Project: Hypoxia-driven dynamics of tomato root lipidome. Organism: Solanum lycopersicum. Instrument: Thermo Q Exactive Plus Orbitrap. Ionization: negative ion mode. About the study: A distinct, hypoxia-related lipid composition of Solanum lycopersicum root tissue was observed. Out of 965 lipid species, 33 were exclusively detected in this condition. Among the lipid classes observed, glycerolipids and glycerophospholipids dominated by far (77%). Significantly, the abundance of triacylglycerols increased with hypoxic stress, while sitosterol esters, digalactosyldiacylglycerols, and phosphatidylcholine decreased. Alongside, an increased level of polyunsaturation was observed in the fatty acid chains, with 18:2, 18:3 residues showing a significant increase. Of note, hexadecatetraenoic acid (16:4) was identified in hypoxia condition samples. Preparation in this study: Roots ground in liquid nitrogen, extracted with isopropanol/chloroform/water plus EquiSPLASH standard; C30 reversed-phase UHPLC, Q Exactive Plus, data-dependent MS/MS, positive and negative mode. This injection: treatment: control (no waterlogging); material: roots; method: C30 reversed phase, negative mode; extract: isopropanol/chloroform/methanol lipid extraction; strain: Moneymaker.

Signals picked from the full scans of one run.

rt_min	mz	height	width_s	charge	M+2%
14.40	712.4832	8.7e4	9	1	-
14.40	173.9252	8.0e4	14	-	-
14.40	676.4932	6.6e4	13	-	-
14.43	145.0494	3.3e5	31	-	-
14.45	455.3742	6.6e4	11	-	-
14.50	598.5051	1.8e5	12	1	-
14.50	216.8791	1.2e5	27	-	-
14.50	800.5447	6.0e4	15	1	-
14.50	184.8889	5.8e4	26	-	-
14.52	713.8912	8.9e4	6	-	-
14.52	715.5642	5.1e4	5	-	-
14.53	219.8781	1.4e5	25	-	-
14.53	218.8774	7.7e4	27	-	-
14.53	136.8904	6.2e4	19	-	-
14.55	862.4392	9.0e4	15	-	-
14.56	714.4424	2.6e5	13	1	-
14.56	781.5726	1.7e5	8	1	12
14.56	714.4554	1.7e5	13	1	-
14.56	863.4372	1.6e5	16	1	-
14.56	815.4355	1.3e5	12	-	-
14.57	854.5918	2.0e5	13	1	19
14.57	224.8798	8.3e4	23	-	-
14.57	782.4957	7.3e4	15	1	-
14.57	112.9977	6.6e4	3	-	-
14.57	845.5459	5.4e4	6	1	-
14.58	134.8934	1.9e5	23	-	-
14.58	221.8783	8.2e4	26	-	-
14.58	713.9071	6.8e4	6	2	-
14.60	222.8777	1.8e5	26	-	-
14.63	814.4336	2.2e5	11	-	-
14.63	715.1262	1.2e5	9	1	-
14.63	112.9977	8.7e4	6	-	-
14.63	178.6283	7.6e4	12	-	-
14.63	798.5655	5.4e4	11	1	-
14.64	714.4235	9.2e4	15	-	-
14.65	113.0231	1.6e5	7	-	-
14.69	112.9799	7.3e4	10	-	-
14.72	778.5611	7.9e4	8	1	-
14.72	820.5881	5.1e4	12	-	-
14.74	965.5055	6.1e4	12	1	31
14.75	145.0494	3.3e5	5	-	-
14.75	756.5494	7.2e4	9	-	-
14.77	773.5341	2.3e5	14	1	-
14.77	112.9803	7.7e4	11	-	-
14.78	702.5080	8.6e4	12	1	-
14.82	781.5467	6.8e4	11	1	-
14.84	894.6229	6.1e4	17	1	-
14.86	113.9875	3.8e5	12	-	-
14.86	111.0073	5.2e4	16	-	-
14.90	854.5915	1.1e5	12	-	-
14.92	811.5580	9.6e4	11	-	-
14.92	566.4785	6.4e4	10	1	-
14.95	849.5497	4.8e5	9	1	17
14.95	987.6263	1.9e5	10	1	23
14.95	112.9799	1.3e5	20	-	-
14.95	804.5761	1.3e5	10	1	-
14.95	127.0387	1.1e5	36	-	-
14.95	248.9602	6.0e4	20	-	-
14.97	146.9224	3.3e5	118	-	-
15.05	708.5458	2.5e5	11	-	-
15.05	577.5539	5.2e4	9	-	-
15.07	837.5735	2.3e5	11	1	21
15.07	112.9461	1.4e5	24	-	-
15.07	180.9725	8.2e4	24	-	-
15.10	145.0494	3.9e5	33	-	-
15.10	121.0281	2.5e5	139	-	-
15.10	261.9141	6.2e4	20	-	-
15.10	343.8524	5.5e4	16	-	-
15.10	826.5606	5.1e4	19	-	-
15.13	112.9800	1.7e5	23	-	-
15.13	113.0238	1.3e5	5	-	-
15.13	812.5446	9.1e4	11	1	-
15.13	158.9808	6.3e4	29	-	-
15.13	799.5577	5.9e4	9	-	-
15.13	731.4873	5.6e4	24	-	-
15.13	115.8796	5.4e4	23	-	-
15.15	685.4815	4.8e5	25	1	-
15.15	142.9278	2.9e5	19	-	-
15.15	342.8550	2.1e5	19	-	-
15.15	112.9448	1.7e5	11	-	-
15.15	341.8573	1.4e5	19	-	-
15.15	437.2057	1.3e5	14	1	-
15.15	118.9351	9.3e4	22	-	-
15.15	199.8503	7.6e4	13	-	-
15.15	115.8783	5.9e4	14	-	-
15.15	158.9087	5.7e4	24	-	-
15.15	340.8594	5.7e4	20	-	-
15.15	204.8819	5.3e4	13	-	-
15.18	258.9007	3.2e5	13	-	-
15.18	226.9780	2.1e5	13	-	-
15.18	200.8582	1.5e5	14	-	-
15.18	551.1986	1.5e5	13	1	-
15.18	206.9721	1.2e5	27	-	-
15.18	160.9781	1.1e5	25	-	-
15.18	407.1687	9.9e4	13	-	-
15.18	583.1363	8.4e4	13	-	-
15.18	160.9344	8.1e4	13	-	-
15.18	259.9006	8.1e4	13	-	-
15.18	158.9677	7.3e4	20	-	-
15.18	332.8265	6.8e4	10	-	-
15.18	158.9682	6.4e4	31	-	-
15.18	161.8929	6.4e4	16	-	-
15.18	115.9152	6.3e4	26	-	-
15.18	303.8984	5.8e4	13	-	-
15.18	210.9159	5.3e4	20	-	-
15.18	711.4968	5.2e4	14	-	-
15.21	597.1886	2.1e5	16	1	10
15.21	643.1785	1.8e5	14	1	-
15.21	160.9173	9.8e4	20	-	-
15.21	213.9102	9.5e4	19	-	-
15.21	726.4983	8.8e4	10	1	-
15.21	112.9977	8.2e4	36	-	-
15.21	158.9813	6.9e4	19	-	-
15.21	115.9594	6.1e4	14	-	-
15.21	159.0390	5.3e4	18	-	-
15.23	113.0230	2.5e5	16	-	-
15.23	680.5090	8.5e4	11	1	-
15.29	134.8934	2.8e5	35	-	-
15.29	612.5210	1.3e5	11	1	-
15.29	136.8904	9.5e4	35	-	-
15.29	157.8999	5.9e4	37	-	-
15.31	812.5808	2.0e5	12	1	16
15.31	519.4058	7.2e4	10	-	-
15.34	877.4534	1.0e5	15	1	29
15.34	828.4492	8.2e4	10	1	-
15.37	728.5914	9.2e4	12	1	-
15.37	112.9976	6.4e4	6	-	-
15.38	773.5338	2.3e5	13	1	-
15.38	770.5342	9.1e4	15	1	-
15.38	876.4544	6.3e4	13	-	-
15.41	567.3820	3.3e5	12	1	28
15.43	702.5083	2.0e5	13	1	-
15.43	778.5601	1.5e5	15	1	-
15.46	954.6593	5.1e5	10	1	23
15.46	766.5395	1.7e5	9	1	-
15.46	736.4921	1.3e5	9	1	-
15.46	111.0074	6.3e4	40	-	-
15.48	761.5340	4.9e5	11	1	11
15.48	582.5105	1.2e5	12	1	-
15.48	937.6105	8.2e4	11	1	-
15.51	913.5350	6.6e4	8	-	-
15.51	303.8985	5.5e4	10	-	-
15.54	145.0494	4.1e5	15	-	-
15.54	411.3844	3.4e5	13	1	-
15.56	523.3559	1.1e5	10	1	31
15.56	867.5455	8.9e4	10	1	-
15.56	716.5233	5.1e4	8	-	-
15.59	842.5917	2.3e5	13	1	19
15.59	112.9802	1.5e5	37	-	-
15.59	875.5649	5.9e4	11	1	-
15.67	601.3433	3.6e5	13	1	65
15.70	216.8533	4.3e5	8	-	-
15.70	788.5452	9.0e4	13	1	-
15.70	863.5655	8.4e4	10	1	-
15.73	217.8534	8.4e4	8	-	-
15.73	228.9054	7.5e4	18	-	-
15.73	715.3361	7.1e4	11	-	-
15.73	158.9806	5.5e4	31	-	-
15.73	717.3337	5.4e4	8	-	-
15.75	825.5736	5.0e5	11	1	15
15.78	146.9224	3.1e5	52	-	-
15.78	587.4681	1.3e5	13	1	-
15.78	158.9676	6.1e4	11	-	-
15.81	112.9874	1.9e5	71	-	-
15.81	800.5448	7.1e4	13	1	-
15.83	127.0387	1.0e5	16	-	-
15.83	593.3514	5.9e4	18	-	-
15.86	547.3616	3.6e5	13	1	-
15.89	111.0073	6.6e4	23	-	-
15.91	145.0494	3.6e5	47	-	-
15.91	551.1986	3.2e5	50	-	-
15.91	112.9802	1.9e5	34	-	-
15.91	180.9725	1.5e5	83	-	-
15.94	113.0229	2.9e5	24	-	-
15.94	138.0184	2.6e5	87	-	-
15.94	989.6416	2.5e5	10	1	25
15.97	690.5077	1.4e5	10	1	-
15.97	158.8920	7.8e4	18	-	-
15.97	203.8830	6.7e4	26	-	-
16.00	749.5338	3.7e5	13	1	13
16.00	188.8870	1.2e5	27	-	-
16.00	407.1687	1.2e5	31	1	-
16.00	598.1911	1.1e5	32	-	-
16.00	112.9976	9.5e4	42	-	-
16.00	144.9586	5.9e4	16	-	-
16.02	226.9780	3.7e5	26	-	-
16.02	221.8783	1.6e5	27	-	-
16.02	173.9253	1.4e5	44	-	-
16.02	160.8916	1.4e5	31	-	-
16.02	113.0241	1.1e5	8	-	-
16.02	206.8826	8.9e4	29	-	-
16.02	343.8521	8.8e4	34	-	-
16.02	189.8882	7.4e4	27	-	-
16.02	178.9768	6.8e4	32	-	-
16.02	157.8999	6.4e4	18	-	-
16.02	158.9689	6.1e4	16	-	-
16.02	115.9607	5.3e4	16	-	-
16.05	342.8550	2.9e5	32	-	-
16.05	162.8924	2.3e5	31	1	13
16.05	159.8928	1.4e5	31	-	-
